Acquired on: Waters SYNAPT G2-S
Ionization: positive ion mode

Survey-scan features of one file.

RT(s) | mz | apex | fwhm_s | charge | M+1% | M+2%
185 | 337.160 | 1.1e3 | 50 | - | - | -
185 | 289.106 | 8.7e2 | 45 | - | - | -
185 | 451.155 | 8.0e2 | 25 | - | - | -
185 | 401.137 | 6.7e2 | 25 | - | - | -
185 | 419.131 | 5.3e2 | 35 | - | - | -
185 | 491.155 | 4.3e2 | 37 | - | - | -
188 | 467.151 | 1.6e3 | 28 | - | - | -
188 | 469.165 | 1.5e3 | 20 | - | - | -
188 | 136.931 | 1.1e3 | 202 | - | - | -
188 | 421.146 | 9.5e2 | 52 | - | - | -
188 | 263.126 | 9.5e2 | 42 | - | - | -
188 | 287.087 | 7.0e2 | 32 | - | - | -
193 | 370.128 | 9.7e2 | 28 | - | - | -
193 | 201.091 | 9.1e2 | 35 | - | - | -
193 | 301.104 | 5.4e2 | 40 | - | - | -
196 | 195.100 | 1.9e3 | 17 | - | - | -
196 | 217.084 | 1.7e3 | 17 | - | - | -
196 | 243.119 | 9.3e2 | 28 | - | - | -
196 | 217.104 | 6.5e2 | 121 | - | - | -
196 | 429.166 | 4.2e2 | 28 | - | - | -
196 | 227.070 | 4.2e2 | 33 | - | - | -
201 | 273.166 | 1.9e3 | 20 | - | - | -
201 | 243.064 | 1.4e3 | 25 | - | - | -
201 | 132.080 | 1.3e3 | 20 | - | - | -
201 | 374.252 | 1.2e3 | 40 | - | - | -
201 | 253.141 | 8.3e2 | 17 | - | - | -
201 | 144.080 | 7.1e2 | 28 | - | - | -
201 | 303.071 | 5.5e2 | 53 | - | - | -
201 | 273.108 | 4.3e2 | 45 | - | - | -
205 | 307.114 | 1.7e3 | 15 | - | - | -
205 | 262.110 | 1.5e3 | 28 | - | - | -
205 | 229.141 | 1.4e3 | 36 | - | - | -
205 | 277.103 | 1.2e3 | 16 | - | - | -
205 | 301.075 | 1.2e3 | 72 | - | - | -
205 | 190.086 | 7.6e2 | 28 | - | - | -
205 | 245.083 | 7.1e2 | 25 | - | - | -
205 | 319.114 | 7.0e2 | 32 | - | - | -
205 | 221.153 | 5.2e2 | 45 | - | - | -
208 | 137.096 | 1.7e3 | 15 | - | - | -
208 | 291.119 | 1.3e3 | 28 | - | - | -
208 | 225.043 | 1.2e3 | 33 | - | - | -
213 | 381.116 | 1.7e3 | 33 | - | - | -
213 | 223.060 | 1.5e3 | 32 | - | - | -
213 | 129.066 | 1.4e3 | 12 | - | - | -
213 | 243.060 | 1.3e3 | 16 | - | - | -
213 | 330.136 | 8.3e2 | 40 | - | - | -
216 | 305.185 | 1.4e3 | 28 | - | - | -
216 | 201.956 | 6.7e2 | 202 | - | - | -
216 | 369.115 | 6.0e2 | 20 | - | - | -
216 | 153.067 | 5.6e2 | 48 | - | - | -
216 | 222.111 | 4.9e2 | 16 | - | - | -
216 | 152.061 | 4.7e2 | 33 | - | - | -
221 | 450.174 | 1.1e3 | 33 | - | - | -
221 | 195.100 | 9.0e2 | 36 | - | - | -
225 | 133.101 | 1.9e3 | 16 | - | - | -
225 | 305.135 | 1.7e3 | 40 | - | - | -
225 | 261.115 | 1.5e3 | 36 | - | - | -
225 | 401.141 | 9.2e2 | 36 | - | - | -
225 | 313.070 | 8.6e2 | 40 | - | - | -
225 | 110.976 | 8.0e2 | 20 | - | - | -
225 | 173.096 | 6.8e2 | 23 | - | - | -
225 | 121.101 | 6.2e2 | 73 | - | - | -
229 | 307.116 | 2.0e3 | 25 | - | - | -
229 | 477.134 | 1.2e3 | 45 | - | - | -
229 | 239.089 | 1.2e3 | 15 | - | - | -
229 | 221.116 | 1.0e3 | 20 | - | - | -
229 | 101.940 | 3.9e2 | 137 | - | - | -
229 | 279.158 | 2.7e2 | 20 | - | - | -
233 | 263.089 | 1.8e3 | 20 | - | - | -
233 | 305.098 | 1.8e3 | 33 | - | - | -
233 | 313.161 | 1.6e3 | 32 | - | - | -
233 | 271.152 | 1.4e3 | 28 | - | - | -
233 | 191.940 | 1.1e3 | 56 | - | - | -
233 | 279.120 | 8.9e2 | 28 | - | - | -
233 | 431.132 | 5.6e2 | 20 | - | - | -
233 | 237.148 | 3.7e2 | 15 | - | - | -
236 | 189.091 | 1.9e3 | 36 | - | - | -
236 | 443.151 | 1.7e3 | 23 | - | - | -
236 | 206.081 | 1.7e3 | 20 | - | - | -
236 | 113.986 | 1.7e3 | 20 | - | - | -
236 | 461.104 | 1.4e3 | 32 | - | - | -
236 | 387.162 | 6.8e2 | 33 | - | - | -
236 | 131.950 | 6.1e2 | 185 | - | - | -
236 | 135.992 | 3.1e2 | 36 | - | - | -
241 | 421.110 | 1.1e3 | 20 | - | - | -
241 | 273.075 | 9.2e2 | 33 | - | - | -
241 | 423.121 | 5.8e2 | 25 | 1 | 42 | -
241 | 211.133 | 5.7e2 | 41 | - | - | -
241 | 309.178 | 5.5e2 | 88 | - | - | -
241 | 303.075 | 5.0e2 | 36 | - | - | -
241 | 309.081 | 4.6e2 | 109 | - | - | -
241 | 193.132 | 4.1e2 | 33 | - | - | -
241 | 138.990 | 3.9e2 | 79 | - | - | -
241 | 116.975 | 3.7e2 | 135 | - | - | -
245 | 421.146 | 2.0e3 | 28 | - | - | -
245 | 163.112 | 4.2e2 | 76 | - | - | -
245 | 102.013 | 3.7e2 | 120 | - | - | -
245 | 111.968 | 3.2e2 | 36 | - | - | -
249 | 471.182 | 1.0e3 | 28 | - | - | -
249 | 269.910 | 3.5e2 | 60 | - | - | -
